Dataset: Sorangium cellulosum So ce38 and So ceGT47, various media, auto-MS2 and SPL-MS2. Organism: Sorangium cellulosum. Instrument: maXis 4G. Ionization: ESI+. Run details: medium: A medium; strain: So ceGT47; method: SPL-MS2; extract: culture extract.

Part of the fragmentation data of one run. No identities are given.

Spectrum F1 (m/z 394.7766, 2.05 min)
175.1180: 627
185.1650: 1000
198.1229: 563
226.1186: 861
230.1137: 288
240.1339: 856
241.0817: 337
258.1090: 432
286.1866: 506
303.2125: 843
309.1202: 288
323.8405: 285
324.1776: 362
327.1289: 442
329.6795: 424
329.9286: 370
345.1394: 344
348.1856: 316
355.1597: 406
379.2029: 295
379.6932: 905
380.1968: 314

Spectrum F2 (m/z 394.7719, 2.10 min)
175.1191: 405
185.1657: 666
198.1223: 413
213.1580: 219
222.1247: 188
226.1193: 1000
239.1499: 247
240.1342: 618
257.1590: 198
258.1075: 360
286.1857: 569
303.2122: 561
323.1701: 192
323.8406: 202
324.1768: 286
327.1279: 245
345.1383: 257
355.1603: 326
379.2007: 300
379.6927: 666
380.1977: 182
388.2032: 308

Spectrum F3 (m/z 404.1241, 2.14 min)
175.1191: 396
185.1651: 632
198.1227: 288
213.1598: 273
226.1186: 623
230.1149: 216
241.0806: 210
254.1606: 283
291.8244: 213
314.1937: 247
327.1304: 254
329.1740: 265
333.1768: 396
338.1811: 225
355.1615: 439
372.6852: 287
384.6878: 307
393.6958: 425
394.8934: 778
395.2281: 294
402.2087: 1000

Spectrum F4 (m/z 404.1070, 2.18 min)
175.1191: 323
185.1656: 658
198.1243: 287
226.1182: 510
227.1217: 192
241.0817: 228
297.1669: 218
300.8280: 243
314.1916: 213
327.1307: 184
337.2172: 296
338.1820: 247
344.2233: 291
347.8554: 206
355.1616: 275
390.2064: 191
393.6949: 277
394.8934: 256
402.2091: 1000

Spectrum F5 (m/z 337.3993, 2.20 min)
173.1288: 223
183.1134: 136
185.1659: 127
186.1264: 53
201.1239: 165
211.1468: 29
214.1204: 39
226.1172: 34
228.1709: 115
243.1491: 44
244.1298: 220
254.1851: 66
261.1554: 1000
262.1588: 115
282.1805: 34
313.1836: 45
325.1860: 40
329.2175: 30

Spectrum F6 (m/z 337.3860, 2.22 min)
173.1286: 181
183.1113: 138
185.1665: 93
201.1235: 132
228.1713: 154
244.1284: 161
245.1329: 62
254.1885: 62
261.1555: 1000
262.1572: 85
282.1820: 73
313.1835: 69
317.8605: 62
321.9104: 72
327.9476: 130
328.2020: 151
328.6992: 75
334.8541: 64

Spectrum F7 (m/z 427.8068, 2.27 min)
185.1652: 570
216.0982: 374
226.1193: 1000
246.1556: 394
258.1084: 344
268.1413: 432
327.1281: 385
342.2182: 339
355.1613: 583
373.6979: 457
376.1800: 344
403.8932: 392
404.2271: 422
418.2383: 598
421.2105: 352

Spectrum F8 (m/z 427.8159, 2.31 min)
185.1654: 510
213.1605: 697
216.0968: 384
226.1181: 1000
229.1284: 454
324.8442: 394
327.9471: 475
355.1609: 631
356.8604: 389
357.1879: 535
368.2039: 409
373.7013: 414
393.7010: 394
403.8951: 686
418.2343: 495
420.2125: 581

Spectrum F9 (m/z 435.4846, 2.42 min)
171.1135: 99
173.1288: 234
183.1500: 428
184.1542: 89
199.1074: 165
201.1240: 180
211.1446: 550
212.1479: 118
230.1495: 458
240.1346: 85
246.1443: 226
255.1770: 424
312.6877: 117
326.1716: 123
327.2020: 380
335.1988: 495
335.7031: 264
337.1858: 88
339.2390: 183
343.1978: 1000
344.1996: 242
424.2557: 117

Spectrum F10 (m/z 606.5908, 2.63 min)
345.7007: 114
360.2003: 136
400.2645: 111
474.2430: 143
504.7364: 154
505.7426: 114
521.7891: 114
524.1961: 176
527.2919: 146
548.8020: 151
549.3044: 98
557.3086: 1000
557.8112: 707
558.3096: 294
558.8083: 113
562.2545: 103
562.7607: 96
570.7719: 110
587.3219: 104
597.7704: 185
598.2730: 113
598.7775: 167

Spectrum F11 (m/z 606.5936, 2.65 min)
357.2242: 173
371.2299: 110
400.2671: 168
405.7301: 209
416.8818: 153
417.2184: 106
433.7444: 105
451.2585: 104
474.2404: 124
499.2576: 110
521.7947: 155
524.1934: 229
527.2869: 148
549.7437: 157
557.3082: 1000
557.8094: 533
558.3122: 216
562.7534: 105
587.3294: 114
597.7709: 244
598.2748: 129
598.7699: 129

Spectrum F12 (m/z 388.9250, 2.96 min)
162.1042: 49
166.0617: 111
207.1249: 283
217.1077: 52
219.1497: 299
220.1516: 39
228.1122: 148
235.1192: 1000
236.1217: 142
273.1341: 413
274.1369: 62
284.1000: 48
284.1149: 44
296.1242: 134
301.1295: 209
302.1316: 53
319.1409: 67
329.1241: 63
334.1881: 87
336.9451: 43
339.9479: 39
366.2049: 40

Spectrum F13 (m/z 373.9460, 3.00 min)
211.1553: 631
228.1817: 255
239.1492: 268
244.1644: 210
256.1757: 273
268.1407: 215
286.1510: 205
296.1683: 240
299.1734: 199
303.1784: 318
312.2037: 280
313.1981: 205
329.2288: 763
339.2126: 702
340.1969: 412
356.2409: 712
357.2236: 1000
358.2249: 215
360.9904: 199
361.1982: 192
367.2079: 240

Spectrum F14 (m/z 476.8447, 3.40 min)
195.1118: 256
198.1247: 240
201.1235: 380
215.1411: 566
216.0982: 209
226.1191: 291
233.1657: 1000
261.1587: 764
262.1639: 248
268.1403: 217
309.1762: 279
314.1327: 209
326.1725: 236
355.1620: 411
356.8517: 217
383.2387: 244
408.2237: 225
437.7268: 415
450.7337: 670
451.2354: 442
465.2391: 264
469.2266: 318

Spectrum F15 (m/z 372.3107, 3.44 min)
159.1137: 50
173.1290: 59
185.0905: 102
185.1645: 109
187.1075: 214
188.1145: 37
201.1245: 118
203.1017: 39
213.1603: 80
226.1554: 173
229.1224: 41
244.1656: 1000
245.1687: 171
255.1435: 49
282.1808: 114
295.1761: 48
296.1625: 39
300.1916: 161
313.1884: 133
331.1973: 574
332.2010: 125
341.1830: 43

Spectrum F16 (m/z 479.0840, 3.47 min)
199.1813: 814
200.1837: 87
227.1766: 349
228.1786: 56
233.1631: 61
236.0929: 81
249.1600: 149
250.1626: 37
253.1188: 1000
254.1217: 116
261.1593: 37
272.1371: 37
277.1552: 131
372.2403: 46
374.2195: 40
443.9207: 41
444.2459: 44
452.9169: 60
453.2545: 49
458.2481: 38
467.2576: 51
476.9333: 41

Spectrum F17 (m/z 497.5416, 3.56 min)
165.0551: 225
182.0816: 405
242.1130: 169
253.1662: 1000
254.1715: 185
265.1184: 161
270.1928: 670
271.1967: 140
283.1286: 558
315.1654: 228
325.1500: 203
333.2093: 307
341.2652: 460
347.2045: 167
348.1537: 179
352.2354: 181
369.2602: 559
383.7320: 209
397.7285: 295
441.9497: 566
442.2847: 456
479.2622: 289

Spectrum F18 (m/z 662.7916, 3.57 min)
185.1648: 518
211.1423: 327
213.1600: 1000
246.1440: 417
310.2124: 240
312.2278: 219
419.7815: 272
429.2483: 223
433.7752: 359
470.3105: 217
485.2620: 486
506.8105: 230
525.8530: 392
526.3578: 223
555.3511: 214
556.3452: 567
556.8428: 429
557.3428: 258
589.3875: 297
589.8895: 221
605.8792: 304
653.9148: 267

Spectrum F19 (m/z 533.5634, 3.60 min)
227.1030: 371
257.1254: 442
259.0920: 186
347.1999: 163
356.1448: 349
358.1612: 229
367.1715: 212
368.1575: 154
417.2113: 166
426.2153: 139
427.2187: 165
441.9487: 223
442.2821: 149
452.2552: 217
452.5053: 133
455.2125: 314
467.7329: 376
468.2359: 212
476.7390: 1000
477.2408: 500
477.7441: 194
498.2647: 164

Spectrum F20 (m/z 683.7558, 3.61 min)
198.1244: 25
199.1810: 43
226.1189: 207
227.1225: 26
227.1758: 127
242.1142: 35
243.1091: 26
244.0934: 21
261.1202: 63
326.2437: 32
327.2030: 28
341.1446: 120
342.1498: 21
355.1978: 43
358.1724: 1000
359.1750: 188
360.1769: 24
426.2709: 23
454.2653: 28
457.2392: 129
458.2409: 32
568.3059: 24

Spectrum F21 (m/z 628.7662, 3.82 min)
171.1508: 78
186.0872: 62
199.1448: 78
199.1807: 265
204.0981: 305
227.1756: 1000
228.1344: 183
228.1799: 91
285.0777: 75
286.1417: 70
303.1668: 368
312.2263: 57
326.2440: 980
327.2020: 167
327.2466: 171
397.3185: 105
402.2319: 160
425.3125: 282
426.3144: 115
440.2863: 116
506.2730: 68
525.3758: 58

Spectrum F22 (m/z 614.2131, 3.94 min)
185.1654: 378
213.1601: 562
216.0983: 555
241.0806: 195
258.1095: 536
259.0932: 620
276.1191: 550
295.1409: 497
313.1504: 829
329.1810: 447
375.1869: 259
384.2231: 207
402.6969: 187
410.2386: 463
412.2173: 695
428.2505: 1000
429.2502: 307
442.2768: 234
513.3394: 188
540.2775: 311
541.3326: 601
542.3110: 285

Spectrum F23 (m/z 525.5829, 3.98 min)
171.1492: 121
199.1451: 95
217.1322: 170
245.1289: 227
264.1455: 155
292.1405: 329
303.1633: 1000
304.1671: 126
317.1612: 471
317.6612: 129
344.1955: 112
352.6974: 188
361.1982: 379
366.6938: 251
367.1996: 108
389.1933: 678
390.1964: 142
426.2236: 408
426.7246: 137
463.2542: 165
486.2431: 109
508.2632: 115

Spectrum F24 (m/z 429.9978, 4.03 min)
201.1235: 109
215.1395: 261
221.0964: 124
253.1661: 1000
254.1689: 131
270.1917: 427
271.1943: 114
279.1821: 107
318.1476: 187
322.1834: 113
341.2639: 196
352.2322: 240
369.2593: 116
385.2198: 134
425.2843: 103
426.2816: 187

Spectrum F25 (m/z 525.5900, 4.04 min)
171.1501: 126
217.1347: 133
219.1346: 107
245.1280: 280
252.1346: 86
264.1451: 117
292.1397: 254
303.1635: 1000
317.1615: 490
317.6624: 163
352.6974: 151
353.1976: 95
361.1970: 419
362.1987: 95
366.6938: 195
389.1924: 851
390.1966: 202
426.2249: 288
426.7253: 163
463.2538: 130
486.2468: 130
508.2655: 143

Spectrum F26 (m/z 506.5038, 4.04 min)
161.0926: 55
171.1138: 69
199.1455: 68
215.1400: 23
219.1131: 24
219.1498: 631
220.1529: 140
233.1504: 54
247.1446: 1000
248.1472: 148
249.1238: 48
260.1620: 144
277.1188: 67
302.1499: 25
303.1615: 73
317.1605: 42
346.2119: 188
347.2160: 41
417.2531: 44
426.2225: 29

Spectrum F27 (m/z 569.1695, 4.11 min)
199.1084: 178
227.1031: 229
239.1130: 61
249.0984: 68
257.1246: 309
259.0931: 100
356.1449: 405
358.1601: 115
367.1712: 119
368.1555: 124
385.1830: 142
417.2103: 122
426.2176: 74
427.2197: 96
455.2133: 280
456.2159: 58
467.7345: 191
468.2340: 136
476.7401: 1000
477.2416: 482
477.7431: 150
498.2661: 98

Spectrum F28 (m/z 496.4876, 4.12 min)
199.1811: 498
207.1137: 169
227.1761: 335
229.1295: 120
232.1411: 233
235.1078: 184
249.1624: 104
277.1524: 121
286.1495: 177
303.1780: 1000
304.1786: 145
312.1307: 297
330.1422: 149
347.1680: 168
372.1974: 198
400.1918: 123
401.1777: 161
418.2034: 723
419.2065: 135
468.2357: 106
476.7403: 396
477.2412: 135

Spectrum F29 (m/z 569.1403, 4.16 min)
199.1079: 173
227.1028: 175
257.1251: 327
259.0918: 80
341.1476: 92
356.1453: 362
358.1661: 81
367.1715: 113
368.1575: 119
385.1831: 144
417.2096: 135
426.2150: 122
427.2222: 92
455.2130: 249
467.7343: 185
468.2337: 84
476.7403: 1000
477.2419: 526
477.7438: 137
487.9322: 104
488.2681: 119
498.2658: 148

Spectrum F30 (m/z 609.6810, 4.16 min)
185.1294: 166
242.1148: 73
258.1436: 86
276.1564: 79
313.1520: 128
332.1971: 91
358.1722: 73
375.2228: 68
441.2076: 134
443.7350: 1000
444.2357: 718
444.7391: 181
446.2607: 85
476.7391: 82
484.2517: 91
512.2452: 209
513.2506: 70
517.2687: 333
517.7708: 286
518.2724: 102
574.3195: 103
583.3188: 84
